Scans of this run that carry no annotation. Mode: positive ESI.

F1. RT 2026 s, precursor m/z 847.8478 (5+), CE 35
729.824 0.02
758.656 0.15
759.752 0.02
803.412 0.02
804.377 0.05
808.226 0.58
809.418 0.03
815.128 0.05
832.213 0.02
907.027 0.04
907.699 0.08
957.303 0.02
957.946 0.03
985.723 0.03
1005.469 0.07
1009.436 0.09
1010.071 1.00
1011.351 0.03
1014.243 0.05
1105.375 0.02
1204.308 0.03
1261.574 0.02

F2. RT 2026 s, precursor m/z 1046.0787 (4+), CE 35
438.213 0.12
482.399 0.21
603.515 0.19
661.068 0.14
667.386 0.11
671.755 0.51
770.800 0.31
915.895 0.11
942.510 0.08
943.263 0.21
989.653 0.26
992.172 0.49
996.878 1.00
1015.019 0.47
1019.060 0.15
1028.669 0.21
1149.147 0.10
1221.478 0.89
1253.831 0.20
1256.922 0.33
1303.672 0.49
1322.632 0.57

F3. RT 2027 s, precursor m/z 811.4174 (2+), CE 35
665.820 0.06
666.553 0.08
679.777 0.27
680.467 0.27
722.682 0.14
723.661 0.03
727.756 0.06
736.593 1.00
737.504 0.22
788.099 0.20
788.930 0.05
793.259 0.08
794.172 0.04
801.692 0.05
994.461 0.04
1065.463 0.08
1066.474 0.05
1164.560 0.17
1165.534 0.11
1166.535 0.04
1221.538 0.05
1222.589 0.05

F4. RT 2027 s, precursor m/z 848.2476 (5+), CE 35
758.613 0.14
802.719 0.03
803.424 0.03
804.404 0.03
808.172 0.60
808.958 0.03
814.952 0.04
831.962 0.04
871.514 0.03
907.094 0.07
908.039 0.05
950.037 0.03
957.695 0.04
1005.576 0.13
1009.342 0.05
1010.032 1.00
1011.327 0.03
1014.372 0.05
1041.000 0.03
1063.389 0.03
1204.904 0.03
1260.999 0.03

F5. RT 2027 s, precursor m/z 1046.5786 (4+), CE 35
413.212 0.25
525.531 0.69
608.758 0.28
627.678 0.21
657.369 0.25
659.313 0.35
866.652 0.17
890.485 0.30
915.184 0.48
992.138 0.77
997.425 0.13
1002.293 0.14
1015.583 0.29
1028.291 0.22
1101.536 0.14
1148.449 0.17
1220.468 0.39
1233.374 0.11
1256.672 0.34
1276.946 0.58
1322.312 1.00
1328.682 0.65

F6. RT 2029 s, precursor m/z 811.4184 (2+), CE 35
308.140 0.05
665.996 0.20
666.911 0.06
680.096 0.85
681.041 0.16
722.659 0.22
727.553 0.06
736.313 0.99
737.057 1.00
787.855 0.14
788.594 0.23
793.284 0.07
794.040 0.07
801.712 0.09
994.372 0.07
1065.397 0.11
1066.410 0.07
1164.576 0.27
1165.529 0.16
1166.581 0.06
1221.549 0.09
1222.601 0.09

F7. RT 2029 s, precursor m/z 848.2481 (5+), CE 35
730.329 0.02
758.391 0.07
759.165 0.04
765.813 0.03
774.676 0.02
804.165 0.02
808.271 0.55
815.108 0.04
871.750 0.03
907.313 0.08
938.684 0.03
957.762 0.04
998.799 0.03
1005.635 0.09
1010.013 1.00
1014.267 0.05
1016.283 0.02
1055.729 0.03
1063.740 0.02
1204.056 0.02

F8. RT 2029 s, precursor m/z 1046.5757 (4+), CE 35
599.408 0.30
708.162 0.17
779.308 0.14
836.473 0.21
878.269 0.19
890.565 0.22
891.652 0.30
920.315 0.30
997.124 0.31
1014.880 0.24
1018.697 0.50
1022.308 0.42
1027.969 0.09
1029.154 0.43
1029.851 0.16
1064.371 0.18
1143.946 0.22
1199.118 1.00
1204.714 0.49
1296.944 0.65
1329.191 0.49
1868.813 0.22

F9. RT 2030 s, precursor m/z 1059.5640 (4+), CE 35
570.332 0.22
871.512 0.11
898.552 0.10
934.262 0.15
985.271 0.18
997.974 0.13
1001.175 0.16
1002.482 0.16
1005.665 0.41
1010.161 1.00
1033.370 0.13
1041.484 0.27
1156.505 0.22
1175.948 0.31
1204.162 0.25
1204.912 0.17
1220.990 0.14
1247.569 0.22
1248.235 0.30
1256.769 0.14
1283.507 0.39
1340.573 0.21

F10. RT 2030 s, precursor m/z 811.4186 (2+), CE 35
666.074 0.16
667.159 0.04
680.097 0.42
681.046 0.10
722.581 0.11
736.558 1.00
737.506 0.23
788.159 0.18
789.013 0.03
793.265 0.10
794.133 0.03
801.717 0.05
994.534 0.05
995.533 0.03
1065.502 0.07
1066.498 0.03
1164.569 0.17
1165.564 0.10
1166.529 0.03
1221.599 0.07
1222.524 0.04
1223.620 0.03

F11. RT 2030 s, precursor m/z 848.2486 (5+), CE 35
727.379 0.02
758.546 0.12
759.779 0.03
803.619 0.04
804.637 0.03
808.259 0.65
815.140 0.02
871.526 0.03
907.316 0.08
926.553 0.02
938.775 0.02
949.823 0.02
957.620 0.05
1005.581 0.11
1010.013 1.00
1011.167 0.04
1014.203 0.04
1148.192 0.02
1247.882 0.04

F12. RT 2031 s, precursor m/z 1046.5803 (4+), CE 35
676.619 0.08
731.542 0.09
826.150 0.12
918.536 0.29
929.809 0.14
934.086 0.15
980.325 0.43
991.752 0.35
996.997 1.00
1011.482 0.23
1015.100 0.12
1019.226 0.27
1028.061 0.77
1028.835 0.10
1029.708 0.20
1148.978 0.19
1296.640 0.14
1328.805 0.40
1347.655 0.14
1357.438 0.22
1461.806 0.09
1684.778 0.23

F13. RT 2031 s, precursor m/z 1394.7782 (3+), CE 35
1256.463 0.02
1322.358 0.05
1328.375 1.00
1805.762 0.11
1806.578 0.05
1849.267 0.05
1991.865 0.03

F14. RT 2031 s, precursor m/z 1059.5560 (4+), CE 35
570.412 0.27
862.072 0.18
898.601 0.24
969.045 0.19
985.182 0.16
996.490 0.21
1000.750 0.27
1001.510 0.26
1005.598 0.74
1009.966 1.00
1040.840 0.22
1091.315 0.22
1147.251 0.17
1156.450 0.23
1175.554 0.41
1176.225 0.26
1204.328 0.52
1220.956 0.34
1222.163 0.19
1247.830 0.61
1283.313 0.83
1346.340 0.23

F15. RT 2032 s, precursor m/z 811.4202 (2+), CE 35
666.054 0.12
680.102 0.53
680.988 0.10
722.645 0.13
723.592 0.03
727.748 0.03
728.471 0.03
736.590 1.00
737.515 0.20
787.849 0.13
788.612 0.12
793.177 0.07
793.988 0.04
801.672 0.06
994.333 0.04
1065.466 0.08
1066.521 0.04
1164.522 0.15
1165.526 0.10
1166.590 0.04
1221.507 0.07
1222.666 0.03

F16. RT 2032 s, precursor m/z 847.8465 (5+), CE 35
737.014 0.03
758.572 0.12
759.753 0.04
804.840 0.03
807.631 0.05
808.400 0.58
814.940 0.04
832.329 0.04
871.725 0.02
907.359 0.08
938.815 0.03
985.494 0.03
1002.466 0.02
1005.275 0.07
1009.952 1.00
1011.413 0.02
1014.120 0.04
1014.809 0.04
1055.335 0.03

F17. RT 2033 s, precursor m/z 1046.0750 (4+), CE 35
421.134 0.22
451.092 0.31
871.443 0.60
900.155 0.26
925.421 0.72
952.916 0.71
990.040 0.28
992.437 0.89
996.971 1.00
1020.071 0.50
1023.923 0.26
1063.868 0.24
1149.100 0.29
1212.350 0.38
1215.492 0.27
1413.448 0.42
1414.056 0.30
1544.701 0.35
1627.692 0.30
1688.650 0.24
1741.959 0.29
1766.143 0.19

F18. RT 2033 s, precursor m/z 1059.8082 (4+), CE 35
570.434 0.16
899.111 0.11
984.427 0.20
998.517 0.23
1002.641 0.17
1005.663 0.63
1010.209 1.00
1040.975 0.11
1156.325 0.13
1175.951 0.23
1189.582 0.11
1204.248 0.33
1205.158 0.12
1220.945 0.19
1221.750 0.17
1222.468 0.11
1247.604 0.26
1248.490 0.26
1274.650 0.11
1283.092 0.37
1283.952 0.34
1340.303 0.13

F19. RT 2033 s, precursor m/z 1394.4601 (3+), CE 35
1322.406 0.07
1328.248 1.00
1356.395 0.02
1599.979 0.02
1656.951 0.03
1805.831 0.14
1849.294 0.05
1992.035 0.03

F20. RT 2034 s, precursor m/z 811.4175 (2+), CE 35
308.214 0.02
666.052 0.13
680.060 0.47
681.050 0.09
722.652 0.11
727.746 0.04
736.588 1.00
737.487 0.17
788.143 0.18
789.186 0.04
793.233 0.06
794.139 0.05
801.767 0.06
994.424 0.04
995.422 0.03
1065.489 0.07
1066.525 0.03
1164.554 0.15
1165.575 0.10
1166.592 0.03
1221.538 0.07
1222.604 0.05

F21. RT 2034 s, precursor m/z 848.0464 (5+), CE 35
727.232 0.03
741.846 0.02
758.604 0.10
759.863 0.03
804.603 0.05
808.139 0.45
808.851 0.03
832.126 0.06
871.466 0.02
898.281 0.02
907.530 0.08
950.174 0.03
957.665 0.04
1005.320 0.08
1006.000 0.02
1009.851 1.00
1014.028 0.05
1261.049 0.02
1283.277 0.03

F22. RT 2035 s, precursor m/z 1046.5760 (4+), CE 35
550.410 0.17
609.121 0.26
692.383 0.25
751.415 0.12
824.908 0.18
849.597 0.14
899.531 0.14
989.888 0.12
992.269 0.26
996.745 0.40
998.140 0.14
998.977 0.24
1004.855 0.13
1029.700 1.00
1099.698 0.17
1172.277 0.28
1255.998 0.43
1272.354 0.43
1305.285 0.40
1323.150 0.47
1471.803 0.11
1501.276 0.14

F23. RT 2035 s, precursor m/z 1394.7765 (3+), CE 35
1233.276 0.02
1256.336 0.03
1322.224 0.05
1328.158 1.00
1805.723 0.13
1849.201 0.08
1991.880 0.05

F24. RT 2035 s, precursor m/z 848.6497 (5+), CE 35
730.134 0.03
758.727 0.10
759.565 0.03
804.753 0.02
808.375 0.62
815.326 0.03
826.456 0.02
907.608 0.07
917.056 0.02
957.640 0.03
1005.784 0.06
1010.137 1.00
1011.529 0.02
1014.284 0.05
1055.531 0.03
1061.888 0.02

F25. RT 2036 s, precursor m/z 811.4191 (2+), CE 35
665.769 0.11
666.507 0.12
680.062 0.66
681.040 0.17
722.398 0.12
723.039 0.10
728.212 0.07
736.344 1.00
737.071 0.84
787.839 0.12
788.564 0.19
793.162 0.12
794.011 0.05
801.610 0.10
994.442 0.06
1065.493 0.10
1066.501 0.07
1164.591 0.24
1165.588 0.15
1166.621 0.07
1221.627 0.11
1222.663 0.07

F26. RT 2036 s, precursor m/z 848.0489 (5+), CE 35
595.579 0.02
758.325 0.08
758.983 0.06
804.606 0.03
808.125 0.51
808.971 0.05
815.048 0.03
832.098 0.04
871.533 0.05
907.313 0.12
938.589 0.03
949.940 0.03
957.674 0.05
984.941 0.02
1005.458 0.14
1009.861 1.00
1010.775 0.05
1013.950 0.04
1014.895 0.02
1204.012 0.03
1204.894 0.03
1247.963 0.03

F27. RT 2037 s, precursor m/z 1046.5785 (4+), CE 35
774.577 0.24
844.280 0.45
870.262 0.63
873.000 0.21
958.029 0.45
961.920 0.22
979.549 0.21
988.010 0.82
990.749 0.27
992.159 0.23
997.012 0.71
1015.361 0.21
1024.437 0.29
1031.077 0.26
1148.974 0.38
1178.304 0.26
1256.443 0.29
1257.481 0.46
1296.214 0.30
1328.646 1.00
1541.593 0.24
1557.702 0.34

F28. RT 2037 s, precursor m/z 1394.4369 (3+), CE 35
570.424 0.02
1204.229 0.02
1256.387 0.02
1322.402 0.09
1327.754 0.10
1328.359 1.00
1329.354 0.04
1805.431 0.05
1806.272 0.13
1849.033 0.04
1849.685 0.06
1991.909 0.03
1992.537 0.02

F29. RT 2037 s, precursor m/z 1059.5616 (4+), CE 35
570.422 0.16
771.969 0.09
984.687 0.19
998.335 0.21
1002.541 0.10
1005.664 0.58
1010.121 1.00
1041.933 0.10
1149.334 0.09
1150.414 0.10
1156.745 0.15
1176.037 0.14
1177.406 0.14
1204.445 0.20
1221.299 0.15
1222.624 0.14
1239.153 0.09
1247.915 0.23
1256.369 0.09
1283.099 0.18
1284.033 0.23
1346.458 0.11

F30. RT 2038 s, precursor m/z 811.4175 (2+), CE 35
666.157 0.23
680.090 0.78
680.996 0.15
722.646 0.18
723.615 0.05
728.155 0.07
736.376 1.00
737.063 0.93
737.982 0.07
788.114 0.29
788.946 0.08
793.166 0.12
801.749 0.11
994.435 0.06
995.447 0.05
1065.526 0.12
1066.500 0.08
1164.510 0.28
1165.508 0.17
1166.635 0.06
1221.605 0.11
1222.598 0.07

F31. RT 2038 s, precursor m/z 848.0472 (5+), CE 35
595.518 0.03
730.013 0.03
758.640 0.09
774.576 0.02
804.580 0.02
808.158 0.59
815.093 0.04
831.837 0.05
871.645 0.02
907.277 0.11
938.657 0.05
957.742 0.05
998.982 0.02
1005.548 0.11
1009.884 1.00
1010.995 0.04
1013.986 0.05
1016.127 0.03
1055.405 0.03
1061.905 0.04
1090.328 0.02
1204.579 0.02

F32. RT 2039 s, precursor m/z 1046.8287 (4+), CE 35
695.047 0.25
870.036 0.32
871.919 0.51
901.107 0.27
943.361 0.31
957.416 0.30
961.155 0.33
992.321 0.64
996.742 0.49
1029.489 0.27
1134.733 0.37
1177.948 0.40
1188.496 0.24
1222.775 0.41
1227.311 0.35
1234.305 0.37
1247.561 0.43
1277.014 0.32
1278.355 0.34
1323.800 0.43
1329.169 1.00
1357.444 0.25

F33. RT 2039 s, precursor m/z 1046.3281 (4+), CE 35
485.249 0.09
500.180 0.24
580.437 0.14
655.389 0.20
659.604 0.24
691.505 0.10
725.529 0.07
822.379 0.09
829.914 0.25
864.560 0.11
891.484 0.08
918.254 0.08
987.615 0.30
995.526 0.47
996.443 1.00
1028.559 0.42
1149.149 0.09
1151.375 0.25
1247.132 0.27
1256.666 0.28
1257.417 0.22
1328.450 0.69

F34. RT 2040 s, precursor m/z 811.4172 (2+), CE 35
308.268 0.03
666.054 0.12
680.072 0.49
680.993 0.09
722.405 0.08
723.077 0.09
727.703 0.06
736.605 1.00
737.471 0.18
788.129 0.19
788.933 0.04
793.264 0.08
793.882 0.03
801.708 0.06
994.475 0.05
1065.507 0.07
1066.532 0.04
1164.542 0.17
1165.532 0.09
1166.593 0.04
1221.562 0.07
1222.667 0.04

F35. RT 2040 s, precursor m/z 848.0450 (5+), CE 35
727.253 0.03
758.334 0.09
759.190 0.03
759.997 0.03
803.541 0.03
804.550 0.05
808.147 0.52
815.077 0.06
832.072 0.03
906.960 0.04
907.670 0.06
916.915 0.03
957.747 0.04
1005.314 0.11
1009.904 1.00
1010.752 0.03
1014.232 0.05
1016.381 0.03
1041.286 0.03
1062.079 0.02
1204.715 0.03
1283.383 0.02

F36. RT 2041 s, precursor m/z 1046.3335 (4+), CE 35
523.413 0.36
756.940 0.25
860.304 0.81
967.739 0.23
975.570 0.44
978.666 0.28
992.232 0.96
994.415 0.30
996.661 1.00
1000.005 0.23
1014.770 0.19
1016.271 0.17
1028.222 0.25
1111.678 0.29
1121.057 0.38
1177.197 0.28
1198.653 0.34
1203.815 0.42
1256.189 0.64
1313.394 0.22
1328.676 0.88
1356.976 0.23

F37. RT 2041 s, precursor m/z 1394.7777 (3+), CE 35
570.419 0.03
1322.504 0.04
1328.337 1.00
1329.406 0.03
1356.410 0.02
1657.041 0.03
1805.799 0.13
1806.622 0.05
1848.989 0.03
1849.783 0.04
1991.790 0.02

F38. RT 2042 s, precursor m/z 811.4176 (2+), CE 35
308.265 0.03
666.105 0.14
666.923 0.03
679.866 0.30
680.548 0.31
722.697 0.12
723.501 0.03
727.617 0.04
736.592 1.00
737.513 0.20
788.142 0.18
789.048 0.04
793.592 0.09
802.064 0.06
994.424 0.04
1065.489 0.08
1066.545 0.04
1164.500 0.18
1165.537 0.09
1166.484 0.03
1221.571 0.07
1222.561 0.05

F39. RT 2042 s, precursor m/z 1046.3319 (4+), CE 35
601.822 0.07
733.926 0.12
905.598 0.24
907.565 0.12
914.005 0.12
915.151 0.08
942.796 0.07
987.976 0.09
991.703 0.45
992.827 0.17
996.570 1.00
1000.070 0.22
1028.575 0.10
1063.450 0.09
1077.114 0.20
1204.599 0.14
1248.188 0.07
1257.224 0.10
1297.450 0.07
1334.353 0.37
1357.791 0.13
1404.252 0.07

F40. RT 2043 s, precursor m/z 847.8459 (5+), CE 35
595.677 0.02
670.682 0.03
730.017 0.03
758.539 0.10
759.732 0.03
803.253 0.03
804.546 0.04
808.115 0.51
808.870 0.06
814.856 0.04
831.835 0.03
907.417 0.13
998.826 0.03
1005.233 0.05
1005.961 0.03
1009.934 1.00
1014.079 0.05
1016.038 0.03
1055.298 0.04
1063.719 0.02
1204.869 0.03
1283.165 0.03

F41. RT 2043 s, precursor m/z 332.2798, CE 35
178.090 0.15
192.153 0.10
197.838 0.10
235.194 0.11
260.048 0.28
273.097 0.13
276.972 0.21
278.998 0.13
289.185 0.24
290.990 1.00
305.086 0.30
306.041 0.22
307.048 0.16
308.282 0.12
309.225 0.17
314.236 0.92
316.008 0.13
316.919 0.63
319.827 0.10
321.740 0.14
322.998 0.47
324.958 0.12

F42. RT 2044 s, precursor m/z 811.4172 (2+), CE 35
308.252 0.04
665.857 0.10
666.619 0.12
680.110 0.70
680.954 0.13
722.636 0.20
723.589 0.05
727.719 0.06
736.334 0.82
737.129 1.00
787.855 0.12
788.583 0.19
793.160 0.14
794.044 0.04
801.801 0.09
1065.524 0.13
1066.521 0.07
1164.551 0.24
1165.586 0.18
1166.644 0.05
1221.611 0.09
1222.651 0.07

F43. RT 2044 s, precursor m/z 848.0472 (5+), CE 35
645.228 0.02
758.734 0.10
808.187 0.63
809.175 0.03
815.122 0.03
907.238 0.06
908.178 0.02
926.322 0.03
957.757 0.06
998.791 0.02
1005.313 0.08
1006.141 0.02
1009.417 0.08
1010.026 1.00
1014.275 0.04
1062.030 0.02
1105.082 0.03
1203.832 0.02
1205.078 0.03
1283.332 0.03

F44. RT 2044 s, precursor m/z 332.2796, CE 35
176.991 0.03
206.126 0.02
220.230 0.03
235.185 0.02
279.335 0.11
290.835 0.12
304.016 0.03
305.077 0.05
305.987 0.02
308.821 0.03
314.238 1.00
315.115 0.04
316.719 0.04
321.903 0.02
322.802 0.04

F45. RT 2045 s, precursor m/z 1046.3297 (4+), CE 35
663.373 0.19
770.766 0.12
772.783 0.18
871.923 0.13
988.070 0.29
991.996 1.00
996.719 0.52
1004.934 0.18
1014.269 0.26
1028.398 0.40
1149.129 0.19
1177.638 0.17
1233.663 0.16
1247.064 0.26
1247.888 0.21
1253.755 0.18
1256.335 0.14
1257.444 0.32
1322.570 0.65
1328.467 0.34
1329.249 0.15
1404.339 0.15

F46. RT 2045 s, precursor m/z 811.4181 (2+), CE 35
666.075 0.12
667.068 0.03
680.069 0.48
680.946 0.08
722.671 0.13
723.564 0.03
727.751 0.05
736.611 1.00
737.487 0.18
788.070 0.19
789.098 0.06
792.848 0.03
793.513 0.08
801.780 0.08
994.456 0.04
1065.500 0.07
1066.470 0.04
1164.543 0.17
1165.604 0.10
1166.578 0.04
1221.522 0.06
1222.605 0.05

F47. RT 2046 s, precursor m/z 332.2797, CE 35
202.012 0.03
239.014 0.02
247.049 0.02
276.146 0.04
277.240 0.03
279.166 0.12
286.019 0.10
288.132 0.12
290.993 0.10
293.112 0.04
296.283 0.05
303.996 0.11
305.989 0.04
314.234 1.00
315.149 0.05
316.945 0.09
317.966 0.02
320.167 0.03
329.933 0.06

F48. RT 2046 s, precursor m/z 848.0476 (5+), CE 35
729.855 0.02
758.634 0.13
759.735 0.03
775.091 0.02
803.640 0.03
804.621 0.05
808.329 0.55
809.899 0.02
815.272 0.03
826.323 0.02
832.096 0.02
907.135 0.04
907.817 0.05
957.562 0.05
958.331 0.02
1005.376 0.07
1006.051 0.03
1010.033 1.00
1011.067 0.05
1014.306 0.03
1055.508 0.04
1204.318 0.02

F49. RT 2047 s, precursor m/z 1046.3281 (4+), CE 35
424.153 0.38
670.136 0.45
727.910 0.56
769.940 0.31
858.849 0.35
863.531 0.35
872.178 0.53
882.781 0.37
982.481 0.51
991.665 1.00
992.684 0.35
1003.183 0.41
1005.614 0.59
1011.756 0.63
1018.376 0.59
1022.320 0.30
1028.056 0.51
1028.870 0.31
1030.743 0.31
1247.722 0.93
1312.936 0.68
1724.950 0.63

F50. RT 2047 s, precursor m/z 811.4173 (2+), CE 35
666.037 0.11
671.347 0.03
679.846 0.34
680.581 0.30
722.503 0.07
723.108 0.10
727.625 0.05
736.607 1.00
737.545 0.24
788.115 0.23
789.222 0.06
792.794 0.04
793.537 0.05
801.714 0.07
994.492 0.04
1065.507 0.08
1066.520 0.04
1164.561 0.18
1165.559 0.10
1166.554 0.04
1221.597 0.06
1222.567 0.06

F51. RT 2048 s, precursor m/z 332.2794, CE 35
218.144 0.10
219.047 0.16
237.259 0.13
251.257 0.11
254.870 0.15
258.149 0.11
264.203 0.24
274.314 0.19
276.253 0.23
285.928 0.35
289.157 0.49
290.807 1.00
293.965 0.10
303.822 0.61
304.935 0.41
305.905 0.64
307.786 0.10
311.367 0.15
317.076 0.50
319.286 0.31
325.104 0.15
325.705 0.44

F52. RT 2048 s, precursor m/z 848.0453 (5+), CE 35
729.992 0.02
758.584 0.08
759.781 0.02
803.456 0.03
804.527 0.06
808.129 0.58
809.046 0.03
815.049 0.02
831.721 0.03
871.689 0.02
907.320 0.08
908.105 0.02
926.552 0.03
955.987 0.02
957.786 0.07
1005.525 0.09
1009.903 1.00
1011.000 0.04
1014.142 0.05
1055.573 0.03
1090.554 0.03
1283.263 0.02

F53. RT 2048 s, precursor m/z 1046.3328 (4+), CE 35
627.916 0.40
884.449 0.45
907.064 0.31
919.574 0.28
934.655 0.31
991.825 1.00
992.636 0.75
996.465 0.48
1023.351 0.29
1120.074 0.47
1158.503 0.45
1177.381 0.51
1198.730 0.32
1204.785 0.33
1227.576 0.56
1247.968 0.83
1248.656 0.29
1257.615 0.34
1303.776 0.35
1328.276 0.66
1472.462 0.30
1522.814 0.33

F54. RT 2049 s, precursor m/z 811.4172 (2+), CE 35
666.085 0.12
671.672 0.03
680.122 0.49
681.013 0.11
722.635 0.13
723.599 0.03
727.693 0.04
736.613 1.00
737.519 0.18
787.848 0.10
788.599 0.10
793.141 0.08
794.070 0.05
801.901 0.05
994.446 0.03
1065.558 0.07
1066.600 0.04
1164.595 0.16
1165.592 0.10
1166.652 0.03
1221.571 0.06
1222.606 0.05

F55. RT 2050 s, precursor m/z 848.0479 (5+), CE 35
595.382 0.02
758.510 0.12
804.605 0.03
808.152 0.48
808.895 0.05
814.876 0.03
815.516 0.02
826.292 0.03
831.949 0.03
907.277 0.09
916.791 0.02
926.654 0.03
957.715 0.03
985.672 0.02
1005.331 0.05
1006.222 0.02
1010.010 1.00
1014.162 0.05
1055.652 0.02
1063.658 0.03
1204.459 0.05

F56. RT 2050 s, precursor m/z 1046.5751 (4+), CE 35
662.230 0.35
727.604 0.32
826.607 0.15
827.699 0.14
884.533 0.15
898.775 0.20
912.228 0.43
943.307 0.28
955.060 0.34
997.335 0.21
1007.149 0.19
1019.290 0.16
1029.072 0.74
1048.384 0.17
1149.010 0.22
1185.445 0.27
1197.993 0.20
1221.093 0.18
1233.306 0.23
1256.045 0.29
1328.501 1.00
1333.801 0.23

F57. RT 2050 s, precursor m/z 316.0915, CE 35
242.179 0.35
250.259 0.05
263.328 0.02
280.235 0.62
296.739 0.02
298.365 1.00

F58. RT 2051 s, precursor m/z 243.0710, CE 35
77.056 0.05
97.137 0.07
119.156 0.04
143.152 0.09
147.032 0.06
154.936 0.04
158.007 0.05
161.142 0.05
165.202 0.06
168.923 0.08
182.940 0.03
184.798 0.06
199.207 0.02
202.023 0.72
205.121 0.03
206.863 0.08
215.009 0.04
216.075 0.07
225.221 0.93
230.154 0.02
233.798 0.12
235.044 1.00

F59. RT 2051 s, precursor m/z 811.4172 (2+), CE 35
665.815 0.13
666.629 0.11
680.141 0.79
680.931 0.15
722.636 0.14
723.565 0.06
728.136 0.07
736.309 0.82
737.158 1.00
787.902 0.19
788.587 0.20
793.267 0.09
794.042 0.07
801.651 0.12
994.543 0.07
1065.509 0.14
1066.461 0.06
1164.545 0.25
1165.540 0.18
1166.489 0.06
1221.564 0.09
1222.543 0.08

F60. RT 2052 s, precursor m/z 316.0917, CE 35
242.286 0.31
250.316 0.07
262.300 0.04
280.337 0.53
297.210 0.08
298.302 1.00

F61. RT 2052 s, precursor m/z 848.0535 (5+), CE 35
670.818 0.02
729.976 0.02
758.325 0.04
759.128 0.06
802.999 0.02
804.961 0.02
808.247 0.62
809.172 0.04
815.220 0.03
832.118 0.02
907.499 0.09
938.545 0.03
957.721 0.05
1005.531 0.09
1006.410 0.02
1009.488 0.05
1010.182 1.00
1011.469 0.03
1014.708 0.03
1061.880 0.02
1104.853 0.02
1203.897 0.02

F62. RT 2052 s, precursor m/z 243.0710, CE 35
131.143 0.06
133.015 0.04
144.847 0.06
147.138 0.03
154.978 0.04
171.014 0.11
186.213 0.06
197.120 0.19
199.027 0.08
200.093 0.07
201.103 0.08
202.041 0.70
211.143 0.07
212.098 0.09
215.128 0.11
221.131 0.11
222.064 0.12
223.983 0.03
225.179 0.82
226.219 0.12
234.130 0.18
235.002 1.00

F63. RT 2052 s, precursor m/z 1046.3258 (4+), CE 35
485.632 0.23
597.254 0.16
727.322 0.25
871.217 0.18
881.582 0.19
958.426 0.26
980.256 0.26
992.037 1.00
996.612 0.66
1001.640 0.13
1014.708 0.32
1028.722 0.26
1099.213 0.13
1127.203 0.21
1149.424 0.60
1185.620 0.27
1221.523 0.12
1247.847 0.29
1303.991 0.25
1328.439 0.18
1413.349 0.19
1572.249 0.14

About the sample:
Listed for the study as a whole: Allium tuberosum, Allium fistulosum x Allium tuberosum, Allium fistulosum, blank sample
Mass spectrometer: LTQ-FT (Thermo Fisher Scientific)
Run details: cultivar: Nissatonegi; organism: Allium fistulosum; tissue: leaf
Title: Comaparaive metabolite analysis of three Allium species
